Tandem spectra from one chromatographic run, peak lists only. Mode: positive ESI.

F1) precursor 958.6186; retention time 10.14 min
[226.9478,0.067];[228.9581,0.038];[294.9381,0.088];[489.0520,0.036];[550.0029,0.033]
[752.4825,0.037];[822.4816,0.089];[822.5537,0.199];[822.6423,1.000];[823.4585,0.053]
[823.5103,0.049];[823.6437,0.648];[824.5368,0.039];[824.6442,0.196];[825.6055,0.033]
[825.6591,0.041];[826.6500,0.045];[893.6974,0.040];[956.7661,0.034]

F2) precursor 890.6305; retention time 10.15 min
[223.0632,0.043];[225.0461,0.031];[226.9540,0.045];[299.0616,0.049];[300.0682,0.031]
[355.0685,0.051];[418.9980,0.037];[822.4587,0.045];[822.6433,1.000];[823.6467,0.488]
[824.5638,0.039];[824.6507,0.163];[825.6268,0.031]

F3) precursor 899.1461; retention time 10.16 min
[158.9633,0.046];[223.0643,0.076];[225.0310,0.043];[225.0589,0.046];[226.9516,0.040]
[299.0617,0.115];[355.0687,0.072];[356.0591,0.054];[359.0250,0.037];[372.1032,0.043]
[420.9979,0.033];[565.0471,0.035];[565.0803,0.037];[769.4748,0.039];[828.5004,0.041]
[828.5580,0.050];[829.5478,0.043];[832.6713,0.065];[833.6560,0.033];[839.1879,0.039]
[841.1766,0.045];[899.1459,1.000]

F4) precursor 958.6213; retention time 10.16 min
[226.9186,0.044];[226.9468,0.103];[237.0785,0.046];[299.0565,0.035];[752.5087,0.048]
[822.4559,0.046];[822.6418,1.000];[823.5498,0.045];[823.6459,0.568];[824.5645,0.055]
[824.6498,0.119];[833.6559,0.038];[844.6338,0.041];[893.7349,0.031];[956.7430,0.055]

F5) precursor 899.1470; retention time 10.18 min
[146.9806,0.067];[167.0629,0.040];[223.0631,0.133];[227.0463,0.045];[285.0106,0.052]
[298.0863,0.039];[299.0611,0.101];[300.0660,0.126];[301.0578,0.062];[355.0709,0.087]
[356.0704,0.059];[357.0646,0.071];[418.9959,0.048];[420.9939,0.041];[493.0296,0.040]
[645.4700,0.065];[784.4980,0.050];[828.5665,0.067];[832.6667,0.241];[833.6662,0.199]
[839.1697,0.048];[899.1476,1.000]

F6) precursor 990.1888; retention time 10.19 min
[167.0536,0.045];[168.9999,0.052];[190.9122,0.034];[226.9511,0.122];[239.1012,0.050]
[241.0791,0.041];[299.0055,0.054];[299.0475,0.058];[300.0664,0.035];[355.0401,0.036]
[355.0712,0.040];[361.0318,0.054];[549.9936,0.040];[784.4756,0.265];[785.4910,0.117]
[786.5029,0.048];[822.6321,0.058];[852.4763,0.040];[854.6151,0.047];[854.6743,0.077]
[986.7200,0.049];[990.1951,1.000]

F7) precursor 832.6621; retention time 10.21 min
[146.9825,0.086];[167.0550,0.059];[184.0752,0.092];[223.0641,0.283];[225.0377,0.130]
[285.0158,0.125];[297.0777,0.056];[299.0592,0.283];[300.0585,0.072];[301.0616,0.059]
[355.0678,0.439];[356.0735,0.124];[357.0643,0.062];[359.0310,0.210];[360.0241,0.054]
[371.0977,0.192];[373.0748,0.071];[418.9959,0.066];[429.0921,0.071];[645.4884,0.081]
[646.4890,0.079];[832.6694,1.000]

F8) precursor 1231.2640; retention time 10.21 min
[226.9504,0.134];[294.9412,0.147];[299.0677,0.072];[355.0726,0.057];[359.0212,0.050]
[359.0591,0.070];[430.0787,0.053];[525.2465,0.044];[546.8671,0.044];[602.4045,0.045]
[802.5070,0.072];[806.6558,0.051];[822.6242,0.050];[822.6788,0.067];[823.6564,0.078]
[828.5629,0.052];[1180.5847,0.045];[1229.0521,0.160];[1229.1094,0.100];[1229.2721,0.930]
[1229.6150,0.047];[1231.2679,1.000]

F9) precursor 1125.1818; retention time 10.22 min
[216.9202,0.088];[226.9544,0.062];[301.0623,0.066];[310.9265,0.052];[357.0624,0.054]
[373.0829,0.055];[636.6502,0.051];[636.7640,0.075];[725.5345,0.057];[782.5817,0.054]
[784.4915,0.254];[785.4503,0.078];[786.5227,0.051];[822.6362,0.063];[829.6268,0.062]
[849.6299,0.060];[920.4328,0.063];[1122.9266,0.059];[1123.0482,0.167];[1123.1846,0.843]
[1125.1927,1.000]

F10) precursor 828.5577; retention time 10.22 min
[146.9855,0.925];[184.0770,0.667];[185.0651,0.157];[216.9200,0.320];[226.9315,0.208]
[226.9550,0.314];[263.2267,0.163];[624.5167,0.203];[645.3486,0.166];[645.4882,1.000]
[646.4565,0.338];[646.4907,0.444];[647.4963,0.241];[693.5373,0.236];[769.3983,0.274]
[769.4728,0.355];[769.5107,0.367];[770.4908,0.197];[823.6504,0.161];[824.6492,0.691]
[825.6559,0.265];[826.6697,0.174]

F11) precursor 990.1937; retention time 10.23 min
[167.0528,0.022];[223.0641,0.027];[225.0612,0.015];[226.9508,0.014];[239.0883,0.018]
[240.0958,0.020];[299.0328,0.017];[299.0613,0.017];[300.0607,0.021];[355.0628,0.028]
[357.0565,0.021];[417.0400,0.019];[419.9930,0.013];[420.9956,0.015];[491.0361,0.015]
[784.4824,0.057];[785.4951,0.024];[806.6720,0.013];[854.6852,0.026];[855.6293,0.017]
[855.6866,0.019];[990.1961,1.000]

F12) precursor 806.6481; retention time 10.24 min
[146.9780,0.056];[184.0735,0.374];[185.0745,0.030];[185.9938,0.018];[226.9236,0.014]
[226.9512,0.019];[264.2624,0.042];[598.4874,0.019];[619.4164,0.029];[619.4584,0.032]
[620.4207,0.016];[620.4760,0.034];[621.4913,0.018];[667.5273,0.045];[668.5144,0.039]
[672.6313,0.015];[743.4692,0.013];[744.4570,0.024];[803.4688,0.015];[803.5489,0.016]
[804.6694,0.013];[806.6486,1.000]

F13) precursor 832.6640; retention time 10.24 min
[146.9848,0.068];[158.9566,0.045];[184.0715,0.065];[223.0344,0.039];[223.0663,0.212]
[225.0436,0.059];[226.9507,0.059];[282.2757,0.051];[285.0012,0.052];[299.0621,0.241]
[301.0572,0.048];[355.0676,0.309];[356.0707,0.083];[359.0270,0.118];[371.1018,0.134]
[419.9890,0.034];[429.0787,0.046];[489.0554,0.048];[645.4962,0.040];[647.4965,0.046]
[829.5594,0.034];[832.6630,1.000]

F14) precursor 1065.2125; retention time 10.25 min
[216.9189,0.033];[218.9182,0.031];[226.9494,0.072];[239.0934,0.050];[299.0641,0.034]
[355.0613,0.055];[356.0776,0.038];[357.0657,0.040];[359.0241,0.030];[806.6499,0.041]
[1003.2344,0.033];[1063.2156,1.000];[1065.2144,0.988]

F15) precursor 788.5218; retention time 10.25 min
[120.9652,0.318];[164.0079,1.000];[167.9808,0.139];[184.0717,0.373];[252.2663,0.144]
[264.2162,0.125];[264.2675,0.986];[265.2483,0.231];[265.2719,0.281];[339.2921,0.136]
[625.5444,0.182];[626.5200,0.179];[647.4963,0.502];[648.4976,0.196];[649.4986,0.133]
[745.4911,0.145];[746.4749,0.132];[747.4846,0.127];[784.4463,0.220];[784.4907,0.226]
[785.4750,0.201];[786.4789,0.142]

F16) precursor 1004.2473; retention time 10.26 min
[167.0540,0.015];[223.0628,0.022];[226.9525,0.014];[299.0639,0.046];[300.0628,0.026]
[301.0569,0.023];[355.0667,0.097];[356.0668,0.074];[357.0645,0.076];[358.0713,0.025]
[359.0255,0.038];[360.0269,0.019];[361.0213,0.030];[371.0994,0.046];[372.0988,0.026]
[373.0957,0.035];[374.0965,0.017];[429.0829,0.027];[430.0818,0.020];[431.0843,0.030]
[432.0870,0.016];[1004.2467,1.000]

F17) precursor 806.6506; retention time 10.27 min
[146.9818,0.042];[158.9658,0.015];[184.0738,0.270];[185.0756,0.030];[264.2227,0.016]
[264.2622,0.034];[282.2794,0.011];[528.2446,0.011];[598.4908,0.019];[619.4545,0.021]
[620.4763,0.036];[626.5718,0.014];[667.4225,0.016];[667.5346,0.114];[668.4473,0.018]
[668.5327,0.121];[669.5305,0.027];[743.4832,0.014];[744.4657,0.012];[803.5016,0.015]
[804.5439,0.024];[806.6494,1.000]

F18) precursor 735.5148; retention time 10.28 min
[184.0634,0.099];[349.2040,0.034];[667.3478,0.033];[667.3989,0.075];[667.5245,1.000]
[668.5289,0.614];[669.5237,0.116]

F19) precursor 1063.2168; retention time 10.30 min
[167.0560,0.047];[223.0659,0.046];[299.0647,0.052];[355.0689,0.102];[356.0646,0.034]
[357.0685,0.048];[359.0204,0.041];[360.0272,0.031];[371.0978,0.052];[415.0351,0.031]
[417.0357,0.032];[429.0889,0.046];[475.0003,0.033];[563.0762,0.035];[564.0814,0.034]
[565.0729,0.041];[1003.2595,0.144];[1004.2524,0.140];[1005.2452,0.120];[1006.2494,0.062]
[1007.2535,0.040];[1063.2158,1.000]

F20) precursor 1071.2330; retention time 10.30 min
[433.0769,0.136];[467.0993,0.238];[468.1061,0.083];[507.0928,0.389];[508.0965,0.165]
[509.0978,0.102];[541.1196,1.000];[542.1190,0.506];[543.1146,0.292];[544.1227,0.080]
[581.1143,0.145];[615.1406,0.338];[616.1376,0.185];[617.1453,0.100];[1003.2478,0.589]
[1004.2481,0.584];[1005.2455,0.478];[1006.2507,0.253];[1007.2520,0.120];[1067.2098,0.256]
[1068.2185,0.198];[1069.2134,0.101]

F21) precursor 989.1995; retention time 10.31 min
[167.0540,0.034];[216.9223,0.071];[225.0462,0.040];[239.0955,0.047];[240.0890,0.035]
[299.0117,0.053];[299.0601,0.062];[302.0565,0.033];[355.0664,0.085];[359.0320,0.071]
[373.0814,0.047];[415.0208,0.052];[418.9997,0.045];[475.0026,0.040];[476.9619,0.036]
[565.0638,0.045];[784.4311,0.049];[784.4855,0.046];[784.5306,0.034];[854.6940,0.033]
[855.6616,0.038];[989.1970,1.000]

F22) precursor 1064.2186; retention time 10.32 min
[167.0546,0.021];[223.0657,0.026];[239.0959,0.020];[299.0604,0.032];[355.0673,0.055]
[356.0700,0.032];[357.0658,0.037];[359.0308,0.022];[371.1097,0.019];[373.0781,0.023]
[418.9938,0.021];[419.9982,0.020];[429.0923,0.018];[563.0738,0.021];[565.0657,0.023]
[1003.2393,0.080];[1004.2600,0.070];[1005.2509,0.054];[1006.2519,0.037];[1007.2244,0.019]
[1007.2622,0.019];[1064.2173,1.000]

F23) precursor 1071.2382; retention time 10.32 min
[433.0773,0.154];[467.1028,0.238];[468.1031,0.100];[507.0942,0.378];[508.0947,0.151]
[509.0931,0.116];[541.1207,1.000];[542.1177,0.425];[543.1253,0.320];[544.1159,0.109]
[581.1140,0.141];[615.1396,0.254];[616.1392,0.177];[1003.2448,0.491];[1004.2460,0.567]
[1005.2522,0.413];[1006.2471,0.297];[1007.2362,0.108];[1066.2161,0.116];[1067.2151,0.501]
[1068.2036,0.513];[1069.2148,0.213]

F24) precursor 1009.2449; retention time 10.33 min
[226.9517,0.030];[1004.2574,0.072];[1005.2471,0.830];[1006.2481,1.000];[1007.2469,0.622]
[1009.2512,0.119]

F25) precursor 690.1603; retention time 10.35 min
[167.0556,0.083];[169.0506,0.047];[225.0431,0.090];[227.0447,0.056];[239.0929,0.125]
[240.0937,0.087];[241.0955,0.068];[300.0588,0.055];[301.0575,0.061];[355.0704,0.043]
[356.0697,0.070];[357.0642,0.106];[358.0591,0.052];[359.0264,0.088];[360.0284,0.138]
[361.0260,0.228];[362.0273,0.129];[363.0205,0.097];[431.0868,0.077];[432.0870,0.074]
[618.5110,0.066];[690.1589,1.000]

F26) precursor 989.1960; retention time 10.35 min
[167.0556,0.017];[226.9516,0.032];[239.0833,0.018];[299.0565,0.031];[300.0575,0.025]
[301.0564,0.017];[355.0561,0.034];[356.0568,0.019];[357.0491,0.017];[359.0205,0.026]
[360.0372,0.017];[371.0983,0.016];[415.0295,0.023];[416.0426,0.021];[418.9940,0.026]
[419.9964,0.027];[429.0830,0.034];[490.0535,0.020];[493.0212,0.026];[784.4877,0.044]
[785.4644,0.022];[989.1982,1.000]

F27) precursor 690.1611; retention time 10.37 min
[167.0549,0.145];[225.0439,0.093];[226.0411,0.053];[227.0389,0.072];[239.0935,0.130]
[240.0959,0.093];[241.0903,0.092];[299.0620,0.051];[301.0536,0.056];[355.0693,0.056]
[356.0681,0.066];[357.0614,0.085];[358.0673,0.082];[359.0259,0.137];[360.0254,0.165]
[361.0229,0.223];[362.0211,0.131];[430.0907,0.056];[431.0811,0.085];[432.0807,0.086]
[618.5123,0.077];[690.1604,1.000]

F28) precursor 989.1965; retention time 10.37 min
[158.9546,0.032];[167.0581,0.070];[216.9299,0.040];[221.0926,0.036];[226.9491,0.051]
[239.0896,0.056];[240.0790,0.035];[355.0802,0.065];[356.0621,0.032];[357.0768,0.038]
[415.0374,0.037];[420.9827,0.046];[489.0607,0.061];[505.0581,0.030];[507.0840,0.046]
[565.0741,0.049];[581.0639,0.033];[784.4852,0.078];[785.4281,0.037];[785.4852,0.052]
[854.6763,0.039];[989.1954,1.000]

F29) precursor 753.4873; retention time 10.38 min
[146.9796,0.050];[158.9653,0.062];[184.0720,0.287];[319.2233,0.042];[569.4495,0.034]
[617.3610,0.052];[617.4084,0.115];[617.5058,1.000];[618.4136,0.046];[618.5132,0.301]
[619.4573,0.042];[619.5055,0.060];[686.6461,0.049];[687.5671,0.076];[689.1487,0.042]

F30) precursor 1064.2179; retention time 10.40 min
[167.0571,0.048];[216.9141,0.022];[226.9488,0.042];[239.0871,0.045];[299.0610,0.077]
[300.0620,0.033];[355.0720,0.037];[357.0580,0.045];[358.0638,0.022];[359.0230,0.022]
[362.0193,0.026];[371.0980,0.023];[417.0328,0.026];[418.9981,0.040];[429.0848,0.022]
[430.0845,0.026];[431.0666,0.020];[476.0078,0.021];[477.0004,0.020];[1003.2526,0.020]
[1005.2297,0.020];[1064.2158,1.000]

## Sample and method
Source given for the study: animalia
Mass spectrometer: maXis
Preparation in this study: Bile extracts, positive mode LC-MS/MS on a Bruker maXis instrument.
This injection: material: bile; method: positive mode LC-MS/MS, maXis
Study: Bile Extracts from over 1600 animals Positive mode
